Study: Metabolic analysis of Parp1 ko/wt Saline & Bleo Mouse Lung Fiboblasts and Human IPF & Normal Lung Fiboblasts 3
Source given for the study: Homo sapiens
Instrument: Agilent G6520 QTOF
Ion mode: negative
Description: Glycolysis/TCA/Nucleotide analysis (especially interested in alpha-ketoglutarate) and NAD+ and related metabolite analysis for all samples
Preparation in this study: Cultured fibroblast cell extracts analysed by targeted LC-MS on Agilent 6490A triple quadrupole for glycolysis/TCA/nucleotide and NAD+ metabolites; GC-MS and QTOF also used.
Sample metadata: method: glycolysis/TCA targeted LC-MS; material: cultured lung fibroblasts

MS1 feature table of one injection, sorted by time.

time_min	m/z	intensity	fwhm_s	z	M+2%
26.80	250.042	5.4e2	6	-	-
26.81	219.843	8.9e2	22	-	-
26.81	195.808	7.7e2	21	-	-
26.81	199.804	6.2e2	33	-	-
26.81	681.355	5.9e2	21	-	-
26.81	515.288	5.8e2	9	-	-
26.83	186.974	8.0e2	21	-	-
26.83	177.038	7.5e2	19	-	-
26.83	332.918	4.9e2	6	-	-
26.85	305.021	9.8e2	16	-	-
26.85	423.091	6.0e2	25	-	-
26.85	223.018	5.8e2	16	-	-
26.86	607.383	5.9e2	28	-	-
26.88	433.292	1.0e3	49	1	-
26.88	983.997	7.6e2	14	-	-
26.88	663.345	7.1e2	19	-	-
26.88	259.818	6.1e2	12	-	-
26.88	447.263	5.3e2	6	-	-
26.90	116.970	9.8e2	14	-	-
26.90	209.068	6.8e2	27	-	-
26.90	192.070	6.6e2	28	-	-
26.90	274.052	6.3e2	13	-	-
26.91	234.923	1.0e3	27	-	-
26.93	503.273	1.0e3	52	-	-
26.93	529.287	6.5e2	42	-	-
26.93	162.838	6.3e2	15	-	-
26.93	286.104	5.4e2	10	-	-
26.93	339.025	4.9e2	12	-	-
26.96	416.267	5.7e2	60	-	-
26.96	236.176	5.6e2	8	-	-
26.96	445.238	5.2e2	16	-	-
26.98	661.370	8.7e2	55	-	-
26.98	505.271	5.0e2	38	-	-
27.00	171.132	8.2e2	7	-	-
27.00	501.258	7.7e2	17	-	-
27.00	978.976	6.6e2	6	-	-
27.00	856.971	5.1e2	11	-	-
27.01	497.289	6.0e2	9	-	-
27.01	581.364	5.3e2	16	-	-
27.03	489.278	1.0e3	50	-	-
27.05	219.844	9.7e2	24	-	-
27.05	909.055	6.3e2	38	-	-
27.06	186.972	7.9e2	11	-	-
27.06	236.181	7.5e2	15	-	-
27.06	209.068	7.2e2	19	-	-
27.06	514.294	5.3e2	24	-	-
27.08	112.984	7.6e2	33	-	-
27.08	662.366	5.3e2	30	-	-
27.08	262.058	5.0e2	27	-	-
27.10	515.283	9.4e2	22	-	-
27.10	461.286	5.6e2	20	-	-
27.10	316.065	4.9e2	7	-	-
27.11	513.296	1.0e3	43	-	-
27.11	279.165	9.2e2	15	-	-
27.11	309.173	7.4e2	12	-	-
27.11	345.084	6.7e2	9	-	-
27.11	339.028	5.7e2	9	-	-
27.13	501.264	9.6e2	51	-	-
27.13	174.056	6.3e2	18	-	-
27.15	1080.008	8.2e2	84	-	-
27.15	663.345	7.4e2	28	-	-
27.15	488.278	7.0e2	34	-	-
27.15	271.087	6.6e2	22	-	-
27.15	294.179	5.0e2	7	-	-
27.15	978.966	4.9e2	6	-	-
27.15	517.269	4.9e2	5	-	-
27.18	470.258	9.7e2	17	-	-
27.18	325.183	8.7e2	35	-	-
27.18	339.033	7.1e2	11	-	-
27.18	312.907	7.1e2	94	-	-
27.20	199.168	7.3e2	25	-	-
27.20	497.167	6.0e2	26	-	-
27.21	423.094	6.5e2	8	-	-
27.21	882.031	6.5e2	11	-	-
27.21	257.237	5.4e2	12	-	-
27.23	517.274	7.4e2	15	-	-
27.23	330.919	5.9e2	11	-	-
27.23	437.268	5.0e2	13	-	-
27.25	271.157	1.0e3	63	-	-
27.25	470.253	9.7e2	57	-	-
27.25	249.159	8.8e2	17	-	-
27.25	444.240	8.3e2	28	-	-
27.25	292.890	7.5e2	19	-	-
27.25	130.087	6.3e2	22	-	-
27.25	195.809	6.2e2	23	-	-
27.25	267.166	5.9e2	7	-	-
27.26	263.056	8.6e2	14	-	-
27.26	271.224	6.9e2	25	-	-
27.28	259.818	5.1e2	9	-	-
27.29	248.042	1.1e3	12	-	-
27.29	171.100	8.1e2	11	-	-
27.29	236.176	6.0e2	10	-	-
27.31	635.356	8.4e2	58	-	-
27.31	364.889	5.4e2	36	-	-
27.33	269.243	8.4e2	16	-	-
27.33	212.929	5.0e2	13	-	-
27.34	233.922	9.9e2	37	-	-
27.34	325.015	9.9e2	12	-	-
27.34	219.844	8.8e2	32	-	-
27.34	330.913	6.6e2	16	-	-
27.34	197.806	5.9e2	52	-	-
27.36	223.019	7.8e2	16	-	-
27.36	186.973	7.0e2	37	-	-
27.38	728.996	7.4e2	14	-	-
27.38	192.068	6.1e2	34	-	-
27.38	211.930	4.9e2	4	-	-
27.39	171.103	8.5e2	7	-	-
27.39	679.373	5.0e2	13	-	-
27.41	274.049	9.8e2	36	-	-
27.41	258.922	8.1e2	17	-	-
27.41	515.283	7.8e2	27	-	-
27.41	250.977	7.4e2	7	-	-
27.44	1007.997	8.8e2	34	-	-
27.44	513.289	7.0e2	38	-	-
27.46	174.056	6.4e2	10	-	-
27.46	270.937	5.4e2	15	-	-
27.48	121.029	9.0e2	11	-	-
27.48	249.154	5.8e2	16	-	-
27.48	336.895	5.4e2	13	-	-
27.49	529.283	6.1e2	16	-	-
27.49	137.891	5.0e2	22	-	-
27.49	221.839	4.9e2	25	-	-
27.51	171.137	1.1e3	34	-	-
27.51	281.248	9.6e2	11	-	-
27.51	195.032	8.2e2	28	-	-
27.51	299.003	7.1e2	43	-	-
27.51	250.037	6.6e2	12	-	-
27.51	292.889	6.2e2	4	-	-
27.51	1177.238	6.2e2	45	-	-
27.51	447.262	6.0e2	20	-	-
27.51	262.061	5.2e2	16	-	-
27.51	450.101	5.1e2	33	-	-
27.51	351.219	5.0e2	12	-	-
27.53	661.369	6.8e2	66	-	-
27.53	417.074	5.6e2	32	-	-
27.53	176.987	5.4e2	11	-	-
27.54	423.088	9.2e2	48	-	-
27.54	305.021	6.8e2	23	-	-
27.54	174.988	6.5e2	9	-	-
27.54	271.085	6.4e2	14	-	-
27.54	276.052	5.4e2	19	-	-
27.54	196.900	5.1e2	17	-	-
27.56	209.067	8.0e2	30	-	-
27.56	725.526	5.1e2	14	-	-
27.58	199.170	7.7e2	7	-	-
27.58	191.019	7.0e2	45	-	-
27.58	292.892	5.5e2	10	-	-
27.59	174.954	1.1e3	8	-	-
27.59	270.941	5.8e2	7	-	-
27.59	250.041	5.4e2	12	-	-
27.61	313.166	5.2e2	6	-	-
27.63	242.219	7.8e2	22	-	-
27.63	225.077	7.4e2	29	-	-
27.64	978.970	6.3e2	20	-	-
27.64	387.019	5.4e2	37	-	-
27.64	130.088	5.1e2	19	-	-
27.66	339.030	8.1e2	9	-	-
27.68	171.103	9.8e2	12	-	-
27.68	177.039	8.2e2	27	-	-
27.68	176.894	7.3e2	36	-	-
27.68	663.347	7.1e2	38	-	-
27.69	603.954	5.1e2	37	-	-
27.71	298.999	7.2e2	7	-	-
27.73	255.820	9.1e2	33	-	-
27.73	299.003	8.4e2	16	-	-
27.73	195.031	6.7e2	10	-	-
27.73	273.155	6.7e2	18	-	-
27.73	196.903	5.7e2	13	-	-
27.73	187.098	5.1e2	12	-	-
27.74	112.985	9.8e2	49	-	-
27.76	305.017	8.2e2	17	-	-
27.76	339.031	7.3e2	10	-	-
27.76	728.992	6.8e2	10	-	-
27.76	271.086	6.0e2	24	-	-
27.76	151.054	5.5e2	9	-	-
27.79	174.058	8.8e2	15	-	-
27.79	297.148	8.4e2	5	-	-
27.79	796.020	5.2e2	14	-	-
27.79	316.063	5.2e2	25	-	-
27.79	351.222	4.9e2	18	-	-
27.81	265.146	1.1e3	37	-	-
27.81	174.955	1.1e3	21	-	-
27.81	236.178	6.6e2	19	-	-
27.83	116.927	8.4e2	29	-	-
27.83	250.037	5.4e2	9	-	-
27.84	171.135	1.0e3	5	-	-
27.84	325.021	8.5e2	12	-	-
27.84	156.945	6.6e2	31	-	-
27.86	116.073	5.3e2	25	-	-
27.86	257.236	4.9e2	9	-	-
27.87	312.168	6.8e2	15	-	-
27.87	515.288	6.0e2	6	-	-
27.89	236.173	8.7e2	11	-	-
27.89	517.278	5.2e2	14	-	-
27.91	325.015	8.9e2	7	-	-
27.91	177.041	7.9e2	6	-	-
27.91	187.095	5.4e2	7	-	-
27.92	271.225	5.1e2	15	-	-
27.92	882.021	5.1e2	82	-	-
27.96	978.974	9.5e2	42	-	-
27.96	1008.007	9.0e2	12	-	-
27.96	151.054	8.0e2	11	-	-
27.96	191.018	5.8e2	34	-	-
27.96	999.019	5.6e2	34	-	-
27.96	292.893	5.3e2	9	-	-
27.96	345.009	5.2e2	33	-	-
27.97	199.171	8.3e2	14	-	-
27.97	130.087	6.1e2	29	-	-
27.99	250.038	6.6e2	25	-	-
27.99	113.020	5.5e2	14	-	-
28.01	299.001	9.7e2	5	-	-
28.01	258.919	8.4e2	22	-	-
28.01	909.054	6.0e2	19	-	-
28.01	1063.019	5.6e2	46	-	-
28.01	994.026	5.4e2	40	-	-
28.01	364.888	4.9e2	31	-	-
28.01	132.996	4.9e2	40	-	-
28.02	132.995	4.9e2	26	-	-
28.04	258.923	9.0e2	15	-	-
28.04	271.157	8.7e2	53	-	-
28.04	132.899	8.3e2	34	-	-
28.04	312.173	7.5e2	16	-	-
28.04	292.889	7.0e2	52	-	-
28.04	417.068	5.9e2	30	-	-
28.06	345.087	9.7e2	44	-	-
28.06	250.978	5.8e2	18	-	-
28.06	225.076	5.2e2	9	-	-
28.06	757.978	5.2e2	21	-	-
28.09	288.910	9.3e2	9	-	-
28.09	435.083	5.5e2	8	-	-
28.11	417.074	9.4e2	21	-	-
28.11	176.986	7.2e2	28	-	-
28.11	513.295	5.7e2	9	-	-
28.12	271.082	6.6e2	17	-	-
28.14	347.012	5.8e2	19	-	-
28.16	288.906	7.4e2	9	-	-
28.16	268.154	6.0e2	16	-	-
28.16	380.987	5.3e2	28	-	-
28.16	313.175	5.2e2	7	-	-
28.17	297.152	8.8e2	23	-	-
28.17	272.885	5.9e2	7	-	-
28.19	233.924	6.5e2	49	-	-
28.19	489.281	5.1e2	11	-	-
28.21	299.006	8.3e2	14	-	-
28.21	199.169	8.0e2	58	-	-
28.21	330.914	7.5e2	28	-	-
28.21	270.940	6.6e2	23	-	-
28.21	137.891	6.3e2	46	-	-
28.22	258.920	1.1e3	17	-	-
28.22	121.032	9.7e2	25	-	-
28.22	195.030	9.2e2	27	-	-
28.22	325.016	8.8e2	15	-	-
28.22	856.978	8.7e2	53	-	-
28.22	339.032	7.6e2	24	-	-
28.22	1008.011	7.4e2	17	-	-
28.22	242.218	7.3e2	24	-	-
28.24	209.067	9.9e2	11	-	-
28.24	171.102	9.8e2	47	-	-
28.24	176.990	7.8e2	23	-	-
28.24	312.902	6.3e2	6	-	-
28.24	796.025	6.1e2	30	-	-
28.24	1006.969	5.4e2	8	-	-
28.26	316.062	7.3e2	20	-	-
28.26	150.934	6.7e2	24	-	-
28.26	882.014	5.0e2	8	-	-
28.27	255.819	7.8e2	15	-	-
28.27	336.896	5.3e2	9	-	-
28.29	219.846	6.0e2	10	-	-
28.29	262.059	5.0e2	12	-	-
28.31	423.090	6.9e2	25	-	-
28.31	196.904	5.9e2	8	-	-
28.32	288.909	8.9e2	7	-	-
28.32	297.154	7.6e2	11	-	-
28.36	195.903	8.8e2	19	-	-
28.36	225.073	6.7e2	17	-	-
28.36	272.884	6.0e2	16	-	-
28.36	192.067	5.6e2	26	-	-
28.36	347.087	4.9e2	13	-	-
28.37	999.012	6.7e2	17	-	-
28.37	435.082	6.6e2	18	-	-
28.37	234.921	6.3e2	19	-	-
28.37	174.059	6.2e2	11	-	-
28.37	156.945	5.8e2	36	-	-
28.37	152.930	5.4e2	19	-	-
28.39	209.933	9.6e2	51	-	-
28.39	151.053	7.3e2	22	-	-
28.41	305.018	8.9e2	62	-	-
28.41	253.017	7.5e2	10	-	-
28.41	940.994	7.3e2	15	-	-
28.41	603.959	6.7e2	25	-	-
28.41	196.905	5.5e2	12	-	-
28.41	305.244	5.2e2	18	-	-
28.42	191.018	6.5e2	15	-	-
28.42	330.977	5.8e2	10	-	-
28.44	257.819	6.6e2	32	-	-
28.45	299.001	8.5e2	20	-	-
28.45	978.976	7.7e2	32	-	-
28.45	255.825	5.9e2	10	-	-
28.45	757.982	5.7e2	18	-	-
28.47	312.169	7.9e2	30	-	-
28.47	470.247	5.7e2	8	-	-
28.47	725.518	5.3e2	22	-	-
28.49	288.908	9.1e2	55	-	-
28.49	316.061	5.4e2	14	-	-
28.49	155.945	5.3e2	12	-	-
28.50	339.032	7.5e2	9	-	-
28.50	270.938	7.5e2	13	-	-
28.52	209.068	1.1e3	17	-	-
28.52	211.064	7.4e2	44	-	-
28.52	250.979	6.2e2	20	-	-
28.52	280.980	5.8e2	9	-	-
28.54	1008.011	9.2e2	13	-	-
28.54	121.034	7.3e2	5	-	-
28.54	195.032	7.0e2	18	-	-
28.54	357.928	6.9e2	26	-	-
28.55	325.017	1.1e3	20	-	-
28.55	297.151	1.1e3	62	-	-
28.55	195.906	8.9e2	12	-	-
28.55	999.003	5.0e2	11	-	-
28.57	223.021	7.4e2	35	-	-
28.57	115.038	5.2e2	8	-	-
28.59	186.971	6.9e2	19	-	-
28.59	117.016	6.8e2	6	-	-
28.59	336.899	6.4e2	10	-	-
28.59	312.906	6.0e2	27	-	-
28.59	968.999	5.5e2	27	-	-
28.60	187.097	6.5e2	29	-	-
28.62	274.050	1.1e3	17	-	-
28.62	132.899	8.9e2	22	-	-
28.62	269.243	6.5e2	14	-	-
28.62	325.182	6.3e2	51	-	-
28.64	281.248	1.1e3	44	-	-
28.64	225.080	5.3e2	15	-	-
28.64	909.055	5.2e2	32	-	-
28.65	292.889	6.1e2	27	-	-
28.65	272.879	5.9e2	21	-	-
28.67	897.019	6.7e2	81	-	-
28.67	709.943	6.6e2	68	-	-
28.67	183.005	6.2e2	51	-	-
28.67	68.996	5.4e2	12	-	-
28.67	387.017	5.3e2	6	-	-
28.69	271.086	6.4e2	23	-	-
28.69	985.003	5.4e2	7	-	-
28.69	1063.020	5.1e2	25	-	-
28.69	262.058	5.0e2	13	-	-
28.70	1007.999	1.0e3	43	-	-
28.70	242.218	7.8e2	5	-	-
28.70	994.028	7.1e2	89	-	-
28.70	181.004	6.9e2	9	-	-
28.70	196.905	6.6e2	22	-	-
28.70	347.011	5.4e2	17	-	-
28.72	223.022	6.4e2	10	-	-
28.74	174.057	5.5e2	20	-	-
28.77	174.989	8.6e2	32	-	-
28.77	130.086	5.3e2	14	-	-
28.79	258.919	9.4e2	37	-	-
28.79	312.173	8.3e2	27	-	-
28.79	316.059	7.1e2	14	-	-
28.79	693.975	6.2e2	16	-	-
28.79	608.101	5.7e2	29	-	-
28.79	884.018	5.1e2	8	-	-
28.82	435.082	9.2e2	23	-	-
28.82	113.020	6.7e2	27	-	-
28.82	757.989	5.0e2	9	-	-
28.85	150.937	5.9e2	5	-	-
28.87	274.049	8.9e2	7	-	-
28.87	347.008	7.0e2	24	-	-
28.87	255.822	5.3e2	11	-	-
28.87	183.006	5.0e2	14	-	-
28.89	271.088	7.4e2	9	-	-
28.90	195.032	8.5e2	33	-	-
28.90	1036.043	5.1e2	13	-	-
28.92	470.253	5.7e2	49	-	-
28.92	692.976	5.4e2	14	-	-
28.94	312.168	8.4e2	10	-	-
28.94	151.049	7.9e2	15	-	-
28.94	130.089	7.0e2	15	-	-
28.94	286.100	5.9e2	30	-	-
28.94	234.921	5.9e2	14	-	-
28.94	380.990	4.9e2	10	-	-
28.95	417.073	9.0e2	42	-	-
28.95	884.006	6.0e2	40	-	-
28.97	209.933	7.2e2	55	-	-
28.97	250.037	6.8e2	15	-	-
28.97	132.994	5.2e2	10	-	-
28.99	271.155	8.5e2	79	-	-
29.00	129.091	9.1e2	54	-	-
29.00	171.101	9.1e2	24	-	-
29.00	271.085	7.1e2	11	-	-
29.00	155.946	6.2e2	20	-	-
29.00	269.243	5.8e2	14	-	-
29.00	999.020	5.6e2	36	-	-
29.02	113.021	6.2e2	13	-	-
29.04	223.019	7.3e2	26	-	-
29.04	279.162	6.7e2	26	-	-
29.04	196.902	6.2e2	16	-	-
29.05	299.003	7.9e2	20	-	-
29.05	250.979	6.2e2	7	-	-
29.05	603.962	5.3e2	17	-	-
29.07	1008.012	7.7e2	7	-	-
